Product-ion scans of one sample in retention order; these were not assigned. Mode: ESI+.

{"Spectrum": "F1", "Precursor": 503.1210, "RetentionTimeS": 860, "msms": [[73.051, 10], [147.071, 38], [148.073, 9], [149.048, 21], [248.988, 5], [250.001, 9], [265.030, 26], [266.027, 13], [267.032, 4], [268.997, 5], [277.189, 5], [281.059, 100], [282.059, 11], [283.045, 7], [283.064, 11], [326.963, 12], [326.985, 24], [327.973, 5], [328.975, 12], [446.154, 7], [449.212, 4], [463.423, 8]]}

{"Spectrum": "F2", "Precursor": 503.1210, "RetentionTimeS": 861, "msms": [[73.053, 20], [141.988, 5], [147.070, 80], [148.072, 34], [149.053, 75], [226.049, 5], [250.974, 8], [265.026, 46], [266.023, 22], [267.019, 8], [268.996, 30], [281.059, 100], [282.066, 32], [283.052, 26], [320.002, 5], [326.977, 41], [327.976, 10], [328.970, 8], [401.005, 11], [443.119, 5], [460.958, 7], [462.192, 7]]}

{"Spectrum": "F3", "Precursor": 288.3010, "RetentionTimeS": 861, "msms": [[70.069, 45], [85.107, 7], [88.080, 100], [102.093, 9], [106.091, 66], [107.092, 14], [108.033, 5], [110.069, 10], [203.013, 9], [206.023, 6], [207.003, 7], [207.026, 13], [242.256, 7], [248.990, 21], [249.007, 5], [250.977, 7], [250.992, 11], [251.008, 6], [252.957, 6], [267.022, 11], [270.291, 21], [288.303, 26]]}

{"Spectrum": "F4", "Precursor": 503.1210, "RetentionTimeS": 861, "msms": [[73.052, 13], [123.046, 8], [147.072, 42], [149.050, 36], [221.091, 9], [248.997, 20], [250.973, 24], [265.024, 52], [267.037, 8], [268.059, 10], [268.990, 10], [281.060, 100], [282.061, 41], [283.056, 26], [299.072, 9], [320.163, 12], [326.959, 12], [326.976, 21], [327.984, 13], [328.946, 14], [328.971, 21], [462.168, 10]]}

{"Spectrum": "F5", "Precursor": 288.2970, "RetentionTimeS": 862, "msms": [[57.074, 3], [70.069, 19], [85.104, 6], [88.079, 100], [89.072, 4], [102.096, 5], [106.090, 51], [107.091, 5], [172.027, 3], [174.137, 3], [179.001, 3], [182.061, 3], [190.002, 3], [205.029, 5], [226.250, 8], [244.282, 4], [249.003, 5], [250.970, 5], [250.999, 3], [256.748, 3], [270.289, 8], [288.297, 48]]}

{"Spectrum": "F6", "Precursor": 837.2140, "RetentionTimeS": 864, "msms": [[284.054, 1], [357.079, 1], [837.215, 100]]}

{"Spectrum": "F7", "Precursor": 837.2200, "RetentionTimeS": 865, "msms": [[73.049, 1], [221.089, 1], [281.059, 1], [282.062, 1], [283.052, 1], [343.025, 1], [837.216, 100]]}

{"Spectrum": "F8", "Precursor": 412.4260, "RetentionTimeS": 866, "msms": [[109.107, 3], [212.244, 26], [213.247, 3], [227.207, 9], [230.255, 100], [231.258, 11]]}

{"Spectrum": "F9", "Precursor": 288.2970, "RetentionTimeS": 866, "msms": [[70.069, 36], [72.084, 3], [81.076, 2], [86.063, 5], [88.080, 100], [98.970, 3], [102.095, 6], [106.089, 41], [107.096, 2], [136.088, 3], [140.088, 3], [148.089, 4], [150.097, 2], [179.001, 2], [192.986, 2], [199.014, 2], [220.963, 2], [228.266, 2], [244.259, 4], [250.981, 6], [270.282, 16], [288.294, 20]]}

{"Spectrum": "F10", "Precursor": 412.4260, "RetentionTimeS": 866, "msms": [[95.088, 2], [212.244, 23], [213.248, 2], [227.208, 10], [230.255, 100], [231.257, 12], [394.414, 2]]}

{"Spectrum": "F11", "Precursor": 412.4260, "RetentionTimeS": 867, "msms": [[95.090, 2], [212.244, 24], [213.248, 4], [226.228, 2], [227.208, 9], [230.255, 100], [231.259, 12], [394.417, 3]]}

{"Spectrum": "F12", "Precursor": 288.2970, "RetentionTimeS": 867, "msms": [[70.070, 31], [84.053, 3], [84.068, 3], [88.080, 100], [100.083, 8], [101.083, 4], [102.095, 6], [103.102, 6], [106.090, 64], [107.090, 10], [118.072, 4], [124.093, 6], [133.016, 3], [134.078, 4], [145.014, 4], [146.074, 4], [171.061, 4], [178.977, 6], [179.004, 4], [227.212, 8], [270.285, 13], [288.300, 65]]}

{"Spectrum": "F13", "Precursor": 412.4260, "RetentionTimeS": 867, "msms": [[95.088, 2], [212.244, 26], [213.245, 3], [226.223, 2], [227.209, 13], [230.255, 100], [231.258, 13]]}

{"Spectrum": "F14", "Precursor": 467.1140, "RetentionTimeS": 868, "msms": [[73.053, 6], [110.105, 4], [130.997, 4], [149.052, 7], [196.024, 4], [197.046, 10], [200.114, 5], [200.243, 5], [213.057, 4], [227.209, 4], [228.273, 4], [240.240, 6], [260.032, 4], [264.982, 8], [270.284, 4], [275.132, 4], [298.320, 24], [299.328, 9], [324.973, 6], [386.059, 4], [464.328, 4], [467.112, 100]]}

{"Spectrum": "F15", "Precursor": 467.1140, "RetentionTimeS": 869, "msms": [[72.051, 1], [102.094, 2], [133.013, 2], [184.197, 2], [197.141, 2], [199.173, 2], [200.124, 3], [200.242, 4], [222.074, 2], [238.985, 3], [240.242, 3], [243.256, 2], [270.269, 4], [270.291, 5], [298.322, 3], [311.985, 2], [341.017, 2], [350.100, 2], [362.171, 2], [365.227, 2], [429.063, 2], [467.114, 100]]}

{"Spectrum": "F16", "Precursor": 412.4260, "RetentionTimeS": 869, "msms": [[95.089, 2], [212.243, 25], [213.248, 3], [227.209, 9], [230.255, 100], [231.257, 14], [394.413, 2]]}

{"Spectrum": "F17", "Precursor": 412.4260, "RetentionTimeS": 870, "msms": [[95.089, 3], [212.245, 24], [213.248, 4], [227.209, 8], [230.255, 100], [231.260, 12], [394.407, 3]]}

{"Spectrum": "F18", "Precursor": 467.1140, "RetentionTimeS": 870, "msms": [[85.035, 1], [110.114, 2], [168.965, 1], [200.119, 2], [200.241, 12], [209.033, 2], [209.993, 2], [240.242, 6], [270.287, 8], [270.861, 2], [298.317, 6], [298.342, 2], [299.327, 1], [300.141, 2], [401.206, 3], [407.033, 2], [435.241, 2], [440.469, 2], [446.455, 2], [446.545, 1], [448.168, 1], [467.113, 100]]}

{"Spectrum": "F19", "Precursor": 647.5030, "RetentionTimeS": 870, "msms": [[109.103, 1], [225.099, 1], [313.285, 1], [335.228, 16], [336.234, 3], [391.252, 1], [391.298, 1], [392.255, 1], [535.379, 1], [647.501, 100]]}

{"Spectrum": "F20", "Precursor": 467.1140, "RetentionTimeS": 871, "msms": [[91.062, 5], [95.089, 2], [102.089, 2], [116.118, 3], [135.118, 2], [139.073, 3], [140.012, 3], [172.126, 2], [200.118, 3], [200.245, 5], [216.927, 2], [248.050, 3], [258.054, 2], [268.180, 3], [270.076, 2], [278.981, 2], [280.314, 5], [293.985, 2], [298.318, 14], [344.302, 2], [444.870, 4], [467.119, 100]]}

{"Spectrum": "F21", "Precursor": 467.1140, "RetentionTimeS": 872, "msms": [[83.052, 5], [95.087, 4], [112.078, 4], [123.085, 4], [134.071, 4], [137.140, 5], [200.240, 23], [223.005, 4], [226.259, 5], [238.964, 4], [270.297, 13], [289.222, 5], [297.081, 8], [298.325, 16], [299.316, 5], [327.020, 5], [354.116, 5], [354.908, 4], [358.797, 4], [381.338, 5], [420.182, 4], [467.112, 100]]}

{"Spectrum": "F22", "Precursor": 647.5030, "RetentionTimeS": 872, "msms": [[79.058, 2], [81.073, 5], [93.074, 3], [95.090, 2], [109.107, 1], [133.107, 2], [135.122, 3], [147.122, 4], [149.136, 2], [183.085, 2], [187.082, 3], [200.089, 2], [225.100, 3], [227.117, 2], [313.280, 4], [335.228, 56], [336.232, 7], [337.235, 2], [391.253, 5], [392.256, 1], [393.944, 1], [647.504, 100]]}

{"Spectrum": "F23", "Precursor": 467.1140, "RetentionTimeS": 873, "msms": [[109.105, 9], [130.133, 9], [156.999, 10], [211.108, 12], [224.056, 12], [228.284, 9], [240.235, 9], [270.296, 27], [298.321, 70], [299.331, 16], [303.173, 9], [305.148, 9], [309.995, 8], [352.271, 9], [353.211, 9], [364.060, 9], [365.179, 9], [369.129, 9], [390.080, 9], [394.111, 10], [451.387, 11], [467.114, 100]]}

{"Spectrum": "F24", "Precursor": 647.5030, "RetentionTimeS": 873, "msms": [[77.041, 2], [79.058, 2], [81.074, 6], [95.089, 4], [107.090, 5], [109.105, 4], [121.107, 5], [135.121, 2], [149.138, 3], [187.080, 5], [187.170, 3], [197.106, 2], [225.101, 5], [226.102, 2], [234.105, 2], [287.146, 2], [313.279, 4], [335.229, 68], [336.236, 13], [391.242, 2], [391.263, 3], [647.503, 100]]}

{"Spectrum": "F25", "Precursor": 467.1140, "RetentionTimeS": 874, "msms": [[102.095, 30], [116.055, 12], [121.104, 10], [133.115, 11], [139.071, 12], [183.085, 13], [200.248, 11], [216.076, 16], [230.252, 11], [254.249, 14], [266.314, 11], [269.262, 12], [270.150, 12], [280.131, 23], [281.056, 12], [284.305, 22], [298.306, 14], [331.021, 14], [345.147, 11], [448.156, 11], [452.402, 18], [467.118, 100]]}

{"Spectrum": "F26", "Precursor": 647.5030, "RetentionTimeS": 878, "msms": [[79.058, 1], [81.074, 5], [93.074, 2], [95.090, 5], [105.073, 1], [107.091, 4], [109.107, 4], [119.088, 2], [121.106, 3], [133.104, 2], [147.121, 2], [149.135, 1], [175.153, 1], [183.084, 1], [187.082, 4], [225.097, 4], [227.109, 2], [251.114, 2], [335.230, 32], [336.232, 7], [391.257, 5], [647.502, 100]]}

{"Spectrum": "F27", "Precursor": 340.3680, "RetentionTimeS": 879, "msms": [[69.072, 11], [81.076, 14], [85.102, 8], [88.082, 56], [95.088, 16], [97.064, 4], [97.105, 12], [99.054, 5], [100.083, 12], [102.095, 36], [111.086, 5], [116.058, 7], [116.112, 18], [130.135, 5], [156.150, 5], [194.019, 5], [220.131, 5], [223.094, 5], [228.245, 5], [254.937, 4], [285.146, 5], [340.365, 100]]}

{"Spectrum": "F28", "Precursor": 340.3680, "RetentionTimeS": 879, "msms": [[74.063, 21], [88.029, 6], [88.080, 37], [89.080, 6], [95.085, 6], [101.080, 5], [102.093, 31], [103.104, 6], [109.107, 10], [110.104, 6], [114.039, 8], [116.053, 9], [116.113, 21], [125.092, 6], [152.115, 6], [212.912, 9], [252.992, 9], [265.267, 5], [304.989, 8], [312.336, 18], [324.335, 6], [340.367, 100]]}

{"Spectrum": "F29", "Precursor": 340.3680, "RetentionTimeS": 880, "msms": [[69.076, 10], [74.061, 19], [83.093, 21], [88.079, 60], [91.058, 13], [100.079, 29], [102.094, 100], [107.092, 11], [111.088, 34], [116.115, 34], [119.098, 10], [121.921, 15], [123.124, 10], [130.127, 13], [138.100, 10], [138.134, 25], [144.095, 12], [200.209, 11], [242.253, 23], [244.131, 10], [270.295, 31], [297.322, 11]]}

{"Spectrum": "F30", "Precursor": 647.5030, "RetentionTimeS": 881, "msms": [[79.059, 16], [81.074, 49], [91.060, 10], [93.074, 17], [95.090, 43], [107.091, 23], [109.108, 27], [119.091, 18], [121.107, 28], [123.123, 9], [133.105, 13], [147.122, 17], [187.081, 29], [208.096, 8], [224.086, 8], [225.097, 39], [227.112, 12], [251.113, 13], [335.228, 84], [336.235, 14], [391.256, 22], [647.499, 100]]}

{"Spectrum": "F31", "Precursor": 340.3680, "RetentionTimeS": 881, "msms": [[67.059, 11], [81.074, 6], [88.080, 24], [93.075, 6], [95.087, 5], [97.106, 5], [102.093, 27], [116.109, 7], [121.106, 5], [121.919, 6], [157.113, 12], [158.151, 6], [163.156, 5], [186.082, 8], [186.190, 5], [193.202, 7], [224.115, 5], [228.245, 25], [233.826, 14], [256.270, 11], [284.299, 14], [340.366, 100]]}

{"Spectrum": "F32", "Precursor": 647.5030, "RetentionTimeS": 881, "msms": [[79.058, 12], [81.074, 60], [93.073, 17], [95.089, 48], [107.090, 34], [109.107, 35], [119.090, 13], [121.107, 29], [133.104, 20], [135.120, 13], [137.137, 11], [149.137, 20], [161.138, 13], [187.081, 26], [209.102, 12], [225.098, 40], [227.111, 20], [251.113, 19], [335.229, 69], [336.233, 9], [391.251, 19], [647.502, 100]]}

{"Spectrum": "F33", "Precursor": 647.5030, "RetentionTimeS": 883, "msms": [[79.059, 24], [81.074, 60], [91.061, 11], [93.074, 34], [95.089, 42], [105.075, 17], [107.090, 38], [109.106, 42], [119.088, 21], [121.106, 47], [133.107, 13], [135.120, 19], [147.122, 11], [161.140, 21], [183.086, 19], [187.082, 51], [225.099, 71], [227.111, 26], [251.115, 24], [335.230, 58], [391.256, 22], [647.502, 100]]}

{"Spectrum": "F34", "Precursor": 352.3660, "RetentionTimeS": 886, "msms": [[84.085, 1], [86.101, 26], [87.102, 2], [112.082, 1], [140.112, 1], [142.128, 2], [156.143, 1], [170.160, 1], [352.367, 100]]}

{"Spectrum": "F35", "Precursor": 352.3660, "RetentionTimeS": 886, "msms": [[84.083, 1], [86.101, 22], [87.104, 1], [95.091, 1], [112.078, 1], [142.130, 2], [156.143, 3], [170.158, 2], [229.031, 1], [270.068, 1], [352.367, 100]]}

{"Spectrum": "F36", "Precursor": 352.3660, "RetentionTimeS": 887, "msms": [[84.085, 2], [85.104, 1], [86.100, 26], [87.105, 1], [112.079, 1], [113.086, 1], [114.096, 1], [140.110, 2], [141.160, 1], [142.129, 3], [156.144, 3], [170.160, 1], [170.986, 1], [211.091, 1], [212.013, 1], [229.031, 1], [250.980, 1], [304.005, 1], [352.367, 100]]}

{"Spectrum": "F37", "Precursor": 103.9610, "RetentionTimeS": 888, "msms": [[65.040, 21], [66.050, 52], [67.046, 29], [67.062, 30], [77.034, 13], [77.043, 44], [79.059, 21], [92.053, 100], [93.062, 23]]}

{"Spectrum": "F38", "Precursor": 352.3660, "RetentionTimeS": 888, "msms": [[69.071, 1], [86.067, 1], [86.100, 24], [87.103, 1], [95.087, 1], [96.091, 1], [105.959, 1], [113.078, 1], [140.106, 1], [142.130, 1], [156.142, 2], [165.070, 1], [170.161, 1], [182.139, 1], [212.016, 1], [352.367, 100]]}

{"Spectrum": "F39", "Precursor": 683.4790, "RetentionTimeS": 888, "msms": [[335.228, 36], [336.230, 5], [371.204, 2], [391.254, 5], [647.502, 100], [648.504, 30], [649.508, 6], [683.486, 6]]}

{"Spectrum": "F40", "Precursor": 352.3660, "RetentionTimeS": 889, "msms": [[73.051, 1], [86.100, 16], [87.107, 1], [95.090, 1], [97.103, 1], [100.059, 2], [108.849, 2], [110.049, 1], [124.089, 2], [136.118, 1], [142.127, 2], [145.950, 2], [156.140, 3], [170.160, 2], [170.985, 1], [211.008, 1], [212.014, 2], [213.015, 5], [221.102, 1], [250.977, 1], [270.067, 3], [352.366, 100]]}

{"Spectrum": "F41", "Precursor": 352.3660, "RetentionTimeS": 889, "msms": [[69.072, 2], [71.086, 3], [85.103, 2], [86.101, 29], [88.027, 2], [93.073, 2], [99.049, 1], [111.082, 1], [112.080, 6], [141.004, 1], [151.157, 1], [156.141, 4], [170.987, 4], [184.176, 4], [212.996, 2], [253.047, 2], [254.943, 2], [268.979, 1], [270.062, 2], [271.082, 3], [346.673, 1], [352.366, 100]]}

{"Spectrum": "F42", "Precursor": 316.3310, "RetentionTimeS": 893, "msms": [[70.062, 26], [70.070, 24], [71.091, 6], [88.081, 100], [90.080, 7], [91.055, 6], [102.097, 12], [106.089, 97], [109.083, 12], [118.915, 11], [124.967, 6], [128.063, 6], [139.980, 6], [189.067, 7], [205.187, 7], [252.277, 6], [254.994, 6], [256.268, 6], [271.288, 7], [278.138, 7], [298.322, 19], [316.334, 66]]}

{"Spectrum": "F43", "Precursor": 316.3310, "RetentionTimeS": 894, "msms": [[67.057, 6], [70.069, 40], [71.072, 6], [71.093, 12], [88.081, 100], [88.102, 8], [89.085, 5], [102.094, 13], [106.089, 49], [148.053, 6], [158.988, 6], [168.066, 5], [171.013, 7], [204.176, 19], [236.118, 5], [254.300, 7], [298.307, 18], [299.327, 25], [300.128, 5], [316.335, 36]]}

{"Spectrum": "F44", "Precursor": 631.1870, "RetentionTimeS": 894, "msms": [[83.091, 2], [102.084, 1], [102.137, 1], [109.105, 1], [137.104, 1], [169.167, 1], [183.009, 2], [224.119, 1], [243.085, 2], [263.250, 1], [282.118, 1], [282.150, 1], [301.099, 1], [385.332, 1], [417.261, 1], [433.008, 1], [514.960, 1], [557.157, 1], [588.469, 1], [597.892, 1], [604.681, 1], [631.189, 100]]}

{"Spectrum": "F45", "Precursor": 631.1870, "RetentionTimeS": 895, "msms": [[73.043, 1], [147.048, 1], [207.046, 1], [225.066, 1], [267.013, 1], [343.025, 2], [368.376, 1], [382.229, 1], [390.231, 1], [409.209, 1], [463.384, 1], [467.244, 1], [546.406, 1], [593.572, 1], [615.461, 1], [631.187, 100]]}

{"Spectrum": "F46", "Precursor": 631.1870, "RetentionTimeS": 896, "msms": [[73.055, 1], [209.034, 1], [268.026, 1], [268.994, 1], [270.019, 1], [270.992, 1], [282.059, 1], [283.054, 1], [291.208, 1], [329.194, 1], [359.066, 1], [528.917, 1], [631.187, 100]]}

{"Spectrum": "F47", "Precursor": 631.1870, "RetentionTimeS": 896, "msms": [[225.060, 1], [284.049, 1], [477.395, 1], [539.371, 1], [631.187, 100]]}

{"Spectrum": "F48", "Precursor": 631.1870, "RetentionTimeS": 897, "msms": [[83.093, 1], [147.075, 1], [189.163, 1], [225.049, 1], [283.052, 1], [289.174, 1], [331.050, 1], [375.257, 1], [399.312, 1], [631.186, 100]]}

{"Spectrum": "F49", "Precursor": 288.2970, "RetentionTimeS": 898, "msms": [[56.060, 4], [70.067, 47], [85.105, 13], [86.072, 6], [88.080, 100], [102.092, 4], [102.101, 7], [106.090, 88], [109.076, 9], [114.038, 4], [120.086, 4], [136.108, 4], [143.040, 4], [166.177, 4], [178.977, 4], [212.050, 10], [229.003, 5], [250.989, 9], [252.951, 6], [254.931, 4], [270.278, 11], [288.293, 30]]}

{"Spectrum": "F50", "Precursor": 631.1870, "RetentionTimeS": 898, "msms": [[75.040, 1], [97.074, 1], [107.088, 1], [135.016, 1], [169.160, 1], [199.041, 1], [210.019, 1], [226.070, 1], [230.176, 1], [237.226, 1], [281.056, 1], [283.057, 1], [301.207, 1], [340.045, 1], [355.250, 2], [357.065, 1], [386.941, 1], [522.456, 1], [533.344, 2], [537.384, 1], [615.372, 1], [631.187, 100]]}

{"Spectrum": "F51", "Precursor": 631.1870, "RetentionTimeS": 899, "msms": [[85.106, 1], [93.071, 1], [95.087, 1], [98.059, 1], [112.122, 1], [166.170, 1], [183.146, 1], [188.012, 1], [225.085, 1], [233.233, 1], [269.008, 3], [284.063, 2], [287.015, 1], [489.774, 3], [518.396, 1], [539.405, 1], [540.388, 2], [541.414, 1], [542.372, 2], [542.416, 1], [582.366, 1], [631.185, 100]]}

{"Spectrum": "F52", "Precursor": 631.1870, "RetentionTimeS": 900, "msms": [[73.053, 5], [81.073, 3], [83.054, 2], [121.100, 4], [135.090, 2], [168.085, 2], [183.135, 2], [223.071, 2], [239.187, 3], [247.038, 2], [265.258, 3], [269.233, 2], [391.059, 3], [421.194, 3], [424.391, 2], [481.162, 2], [543.223, 3], [554.325, 2], [583.426, 6], [591.408, 2], [592.124, 3], [631.187, 100]]}

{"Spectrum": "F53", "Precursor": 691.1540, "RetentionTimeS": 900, "msms": [[353.240, 2], [691.154, 100]]}

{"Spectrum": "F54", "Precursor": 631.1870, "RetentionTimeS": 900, "msms": [[109.107, 5], [116.987, 5], [146.100, 4], [148.125, 4], [150.118, 7], [151.926, 7], [207.127, 4], [213.074, 4], [225.051, 4], [244.267, 7], [270.010, 4], [302.352, 4], [337.291, 6], [348.225, 28], [356.053, 4], [474.317, 4], [513.394, 6], [534.603, 6], [539.406, 4], [541.501, 4], [628.681, 6], [631.181, 100]]}

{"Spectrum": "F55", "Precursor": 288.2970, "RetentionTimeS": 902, "msms": [[70.068, 59], [85.104, 13], [88.079, 100], [102.096, 10], [106.091, 76], [128.072, 6], [131.105, 4], [136.017, 7], [148.090, 15], [149.041, 4], [168.928, 4], [192.985, 11], [203.009, 7], [204.004, 4], [205.024, 10], [242.265, 4], [249.006, 12], [255.005, 6], [263.253, 4], [270.288, 25], [271.286, 4], [288.300, 61]]}

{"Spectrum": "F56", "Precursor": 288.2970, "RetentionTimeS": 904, "msms": [[70.067, 69], [71.085, 9], [85.106, 9], [88.079, 83], [89.086, 10], [102.100, 10], [106.091, 100], [123.921, 12], [148.071, 9], [151.027, 22], [166.982, 6], [176.988, 8], [178.961, 21], [179.011, 7], [180.989, 6], [192.995, 8], [212.982, 6], [222.949, 13], [248.997, 9], [249.997, 5], [270.286, 18], [288.300, 48]]}

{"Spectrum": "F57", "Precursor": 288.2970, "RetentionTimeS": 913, "msms": [[55.042, 3], [70.071, 28], [71.089, 5], [85.113, 4], [88.080, 100], [102.091, 3], [102.099, 9], [106.091, 60], [157.877, 3], [192.993, 5], [202.163, 3], [222.948, 5], [224.960, 3], [250.966, 5], [250.986, 5], [251.039, 5], [255.009, 3], [268.277, 6], [270.270, 4], [270.284, 7], [275.328, 3], [288.300, 40]]}

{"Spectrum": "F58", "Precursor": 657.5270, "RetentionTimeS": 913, "msms": [[95.092, 1], [109.113, 1], [135.123, 2], [273.132, 1], [301.217, 1], [317.757, 1], [319.235, 11], [320.237, 3], [335.292, 1], [339.299, 3], [361.278, 2], [375.260, 6], [376.266, 3], [388.308, 1], [429.132, 1], [464.062, 1], [480.363, 2], [557.292, 1], [626.460, 1], [639.521, 1], [640.524, 1], [657.522, 100]]}

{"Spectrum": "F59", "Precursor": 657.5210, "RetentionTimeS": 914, "msms": [[97.106, 1], [111.119, 1], [121.110, 1], [135.031, 1], [163.154, 2], [192.122, 1], [208.214, 1], [301.232, 1], [301.691, 2], [317.204, 1], [319.228, 9], [320.239, 4], [339.294, 4], [375.256, 4], [376.268, 1], [419.513, 1], [545.383, 2], [545.439, 2], [587.422, 1], [618.322, 1], [655.499, 1], [657.523, 100]]}

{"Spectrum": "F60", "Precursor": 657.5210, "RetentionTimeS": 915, "msms": [[81.073, 2], [121.106, 3], [135.121, 1], [137.100, 1], [179.182, 1], [271.098, 1], [301.217, 1], [309.289, 1], [319.233, 7], [320.252, 6], [335.265, 2], [339.302, 3], [340.300, 1], [375.253, 10], [376.263, 1], [416.299, 1], [434.290, 1], [524.244, 1], [545.420, 1], [566.895, 2], [581.505, 1], [657.521, 100]]}

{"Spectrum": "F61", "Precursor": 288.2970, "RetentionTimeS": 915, "msms": [[68.050, 4], [70.069, 80], [86.060, 7], [88.080, 88], [97.071, 15], [102.096, 21], [106.090, 100], [107.090, 13], [125.972, 8], [127.053, 6], [145.011, 5], [148.091, 8], [193.003, 4], [206.014, 4], [216.045, 8], [222.932, 4], [228.150, 7], [232.077, 4], [261.016, 4], [270.293, 44], [271.308, 14], [288.296, 27]]}

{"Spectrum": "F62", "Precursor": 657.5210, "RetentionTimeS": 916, "msms": [[95.089, 3], [97.066, 2], [107.100, 2], [121.110, 2], [123.121, 4], [135.038, 1], [152.023, 1], [153.024, 5], [240.183, 2], [261.229, 2], [281.045, 1], [281.224, 2], [301.217, 3], [319.234, 14], [321.243, 1], [335.262, 2], [339.300, 3], [375.264, 4], [545.410, 2], [628.236, 1], [641.364, 2], [657.522, 100]]}

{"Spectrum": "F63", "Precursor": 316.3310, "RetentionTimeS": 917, "msms": [[70.068, 61], [88.081, 100], [89.086, 5], [91.062, 5], [106.093, 56], [115.964, 5], [121.075, 13], [132.083, 6], [175.001, 8], [183.126, 5], [260.168, 8], [272.301, 6], [297.309, 5], [299.315, 5], [316.331, 74]]}
